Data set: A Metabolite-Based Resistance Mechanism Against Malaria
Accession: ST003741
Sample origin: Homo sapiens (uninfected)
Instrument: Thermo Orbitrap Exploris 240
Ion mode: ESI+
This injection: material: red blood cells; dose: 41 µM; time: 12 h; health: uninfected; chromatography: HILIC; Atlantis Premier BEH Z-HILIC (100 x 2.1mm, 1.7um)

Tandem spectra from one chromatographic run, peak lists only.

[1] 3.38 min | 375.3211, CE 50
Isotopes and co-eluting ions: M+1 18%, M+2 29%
strong (over 10%) | 53.908,71.555,75.664,83.781,84.111,136.481,278.687

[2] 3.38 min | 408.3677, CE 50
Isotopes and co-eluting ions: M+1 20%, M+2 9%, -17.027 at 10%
strong (over 10%) | 96.930,156.152,163.390,281.877

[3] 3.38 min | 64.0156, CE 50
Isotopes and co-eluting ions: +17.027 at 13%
strong (over 10%) | 45.220,46.567

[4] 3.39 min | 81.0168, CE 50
strong (over 10%) | 54.034,55.928,73.087,81.017

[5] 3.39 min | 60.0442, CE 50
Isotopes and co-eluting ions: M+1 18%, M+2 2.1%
strong (over 10%) | 43.018,60.044
weak (up to 10%) | 42.034,44.049,45.057

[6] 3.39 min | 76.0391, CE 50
strong (over 10%) | 48.821,76.039

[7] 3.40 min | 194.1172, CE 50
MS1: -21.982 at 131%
strong (over 10%) | 57.902,58.065,135.044,146.067,194.118

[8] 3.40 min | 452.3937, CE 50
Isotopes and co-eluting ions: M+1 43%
strong (over 10%) | 53.976,70.078,89.060,102.019,436.032

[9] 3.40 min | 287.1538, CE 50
strong (over 10%) | 81.070,97.005,111.021,157.108,177.068,180.081,181.088

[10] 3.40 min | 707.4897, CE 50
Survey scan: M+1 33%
strong (over 10%) | 90.088,107.146,228.419,246.206

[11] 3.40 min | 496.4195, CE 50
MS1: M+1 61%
strong (over 10%) | 53.145,63.465,77.242,89.060,94.950,114.560,252.270

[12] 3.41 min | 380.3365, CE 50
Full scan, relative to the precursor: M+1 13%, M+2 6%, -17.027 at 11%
strong (over 10%) | 55.745,82.918,147.620,281.410,284.970,360.315

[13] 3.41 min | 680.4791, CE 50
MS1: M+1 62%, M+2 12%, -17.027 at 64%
strong (over 10%) | 86.945,169.080,418.675,449.900

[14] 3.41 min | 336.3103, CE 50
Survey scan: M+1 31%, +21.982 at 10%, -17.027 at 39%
strong (over 10%) | 69.696,168.111

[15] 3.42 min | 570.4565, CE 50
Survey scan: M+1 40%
strong (over 10%) | 61.618,71.932,85.151,89.060,176.693

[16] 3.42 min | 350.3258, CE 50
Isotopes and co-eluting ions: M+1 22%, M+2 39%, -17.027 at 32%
strong (over 10%) | 52.581,53.209,71.507,75.074

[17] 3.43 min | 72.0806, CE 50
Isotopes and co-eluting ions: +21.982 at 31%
strong (over 10%) | 44.049,72.081

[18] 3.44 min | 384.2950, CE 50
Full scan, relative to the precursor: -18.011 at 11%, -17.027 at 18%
strong (over 10%) | 78.395,85.613,87.684,89.573,90.027,95.580

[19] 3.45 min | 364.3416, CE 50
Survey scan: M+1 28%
strong (over 10%) | 65.578,143.018,169.719,337.398

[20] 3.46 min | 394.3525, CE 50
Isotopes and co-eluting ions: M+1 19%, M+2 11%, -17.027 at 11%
strong (over 10%) | 75.025,80.998,305.268,323.258

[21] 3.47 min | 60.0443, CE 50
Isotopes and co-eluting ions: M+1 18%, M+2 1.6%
strong (over 10%) | 43.018,60.044
weak (up to 10%) | 42.034,44.049,45.057

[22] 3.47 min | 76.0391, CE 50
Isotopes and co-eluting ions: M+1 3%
strong (over 10%) | 53.495,76.039

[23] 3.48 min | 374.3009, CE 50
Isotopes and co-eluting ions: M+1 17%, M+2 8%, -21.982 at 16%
strong (over 10%) | 54.952,66.163,166.830,189.717,358.027

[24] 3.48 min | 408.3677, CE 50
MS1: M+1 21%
strong (over 10%) | 162.850,286.266,362.309

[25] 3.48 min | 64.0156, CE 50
strong (over 10%) | 41.207,57.609

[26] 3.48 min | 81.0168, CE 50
strong (over 10%) | 47.531,57.924,61.307,74.761,81.017

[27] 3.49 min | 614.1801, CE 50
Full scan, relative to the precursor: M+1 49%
strong (over 10%) | 97.856,288.794,362.056,440.522,495.146,496.157,555.169,614.177

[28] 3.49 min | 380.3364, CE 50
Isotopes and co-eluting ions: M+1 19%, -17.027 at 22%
strong (over 10%) | 111.378,185.626,290.242,363.741

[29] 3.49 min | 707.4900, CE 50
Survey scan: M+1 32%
strong (over 10%) | 80.728,382.399,442.372

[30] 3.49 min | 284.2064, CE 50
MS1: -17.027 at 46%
strong (over 10%) | 79.263,103.878,114.272,124.826

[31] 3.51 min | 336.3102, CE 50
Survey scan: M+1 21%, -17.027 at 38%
strong (over 10%) | 58.183,59.885,81.821,100.570,140.770,236.188

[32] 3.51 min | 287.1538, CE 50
strong (over 10%) | 81.070,97.005,111.021,177.067,180.081,181.089

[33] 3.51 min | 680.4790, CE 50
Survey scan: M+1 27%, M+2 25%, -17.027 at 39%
strong (over 10%) | 81.761,119.711,132.924,505.922,621.385

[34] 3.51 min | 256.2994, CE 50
strong (over 10%) | 64.050,81.027,88.922,89.060,243.938,256.298

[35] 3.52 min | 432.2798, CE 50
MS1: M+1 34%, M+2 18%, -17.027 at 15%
strong (over 10%) | 106.100,156.544,193.501,239.001

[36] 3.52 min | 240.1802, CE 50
strong (over 10%) | 57.441,61.441,68.257,69.231,71.386,78.407,84.079

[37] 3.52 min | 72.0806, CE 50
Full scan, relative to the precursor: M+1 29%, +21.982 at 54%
strong (over 10%) | 47.981,48.425,49.510,72.081

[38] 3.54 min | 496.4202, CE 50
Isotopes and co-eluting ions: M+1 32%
strong (over 10%) | 88.339,89.060,95.241,206.034,384.398,385.586

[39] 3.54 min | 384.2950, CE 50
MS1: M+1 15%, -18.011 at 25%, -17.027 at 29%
strong (over 10%) | 59.049,101.992,161.911,184.929

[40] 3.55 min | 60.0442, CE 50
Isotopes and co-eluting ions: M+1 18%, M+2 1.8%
strong (over 10%) | 43.018,60.044
weak (up to 10%) | 42.034,44.049

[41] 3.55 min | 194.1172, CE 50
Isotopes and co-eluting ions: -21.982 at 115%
strong (over 10%) | 107.049,112.865,112.879,135.044,194.117

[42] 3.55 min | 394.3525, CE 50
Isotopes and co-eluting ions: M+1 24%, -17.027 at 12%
strong (over 10%) | 75.890,123.131,134.096,180.782

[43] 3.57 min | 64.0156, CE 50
strong (over 10%) | 40.118,40.123,41.847,42.368,42.486,45.908,48.439,48.710,52.283,54.906,54.939,55.822,56.858,57.222,59.737,60.412,61.859,62.196

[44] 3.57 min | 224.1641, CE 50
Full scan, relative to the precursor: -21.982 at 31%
strong (over 10%) | 209.740,224.164

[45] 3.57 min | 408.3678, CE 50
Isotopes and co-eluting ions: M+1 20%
strong (over 10%) | 62.197,68.695,73.556,85.078,95.228,155.731,169.588,235.170

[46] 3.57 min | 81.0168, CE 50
strong (over 10%) | 46.240,56.342,68.659,81.017

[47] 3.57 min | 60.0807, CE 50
strong (over 10%) | 43.018,60.081
weak (up to 10%) | 42.034,44.049

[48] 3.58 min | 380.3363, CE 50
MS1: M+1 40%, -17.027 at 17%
strong (over 10%) | 89.060,95.940,104.081,143.056

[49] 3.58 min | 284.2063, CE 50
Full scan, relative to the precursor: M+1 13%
strong (over 10%) | 66.308,89.261,96.499,106.817,109.809,132.821,138.805,151.801

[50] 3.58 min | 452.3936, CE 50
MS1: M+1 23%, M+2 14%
strong (over 10%) | 59.284,89.060,163.215,173.260,233.277,329.975,437.548

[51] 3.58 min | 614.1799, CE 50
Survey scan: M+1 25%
strong (over 10%) | 89.060,165.968,233.874,451.897,495.149,496.151,555.164,614.179

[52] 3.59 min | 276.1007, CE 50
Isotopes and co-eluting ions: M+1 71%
strong (over 10%) | 57.755,60.677,81.254,103.020,129.510,152.209,158.845

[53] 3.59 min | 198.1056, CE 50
strong (over 10%) | 57.568,58.163,88.434,144.550,149.971,183.082

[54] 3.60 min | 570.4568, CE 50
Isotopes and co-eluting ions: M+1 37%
strong (over 10%) | 64.102,77.266,81.639,83.771,89.060,228.416,230.865

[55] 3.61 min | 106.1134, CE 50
strong (over 10%) | 60.081,106.112
weak (up to 10%) | 47.038,61.084,87.091

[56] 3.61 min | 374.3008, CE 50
strong (over 10%) | 60.305,68.777,91.936,94.038,114.337,143.513,161.283

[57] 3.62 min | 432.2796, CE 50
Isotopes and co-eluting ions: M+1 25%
strong (over 10%) | 55.929,100.275,102.501,110.192,112.435,119.252

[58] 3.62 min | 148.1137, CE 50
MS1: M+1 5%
strong (over 10%) | 94.285

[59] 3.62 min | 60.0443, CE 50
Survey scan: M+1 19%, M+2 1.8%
strong (over 10%) | 43.018,60.044
weak (up to 10%) | 42.034

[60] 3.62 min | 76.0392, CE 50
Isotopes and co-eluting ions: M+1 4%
strong (over 10%) | 45.492,76.039

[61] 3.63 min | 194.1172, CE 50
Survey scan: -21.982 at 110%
strong (over 10%) | 57.893,58.931,110.844,135.045,188.857,194.118

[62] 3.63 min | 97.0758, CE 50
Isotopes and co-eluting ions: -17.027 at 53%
strong (over 10%) | 90.472,97.076

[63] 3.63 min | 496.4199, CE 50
strong (over 10%) | 55.162,66.267,113.918,441.587
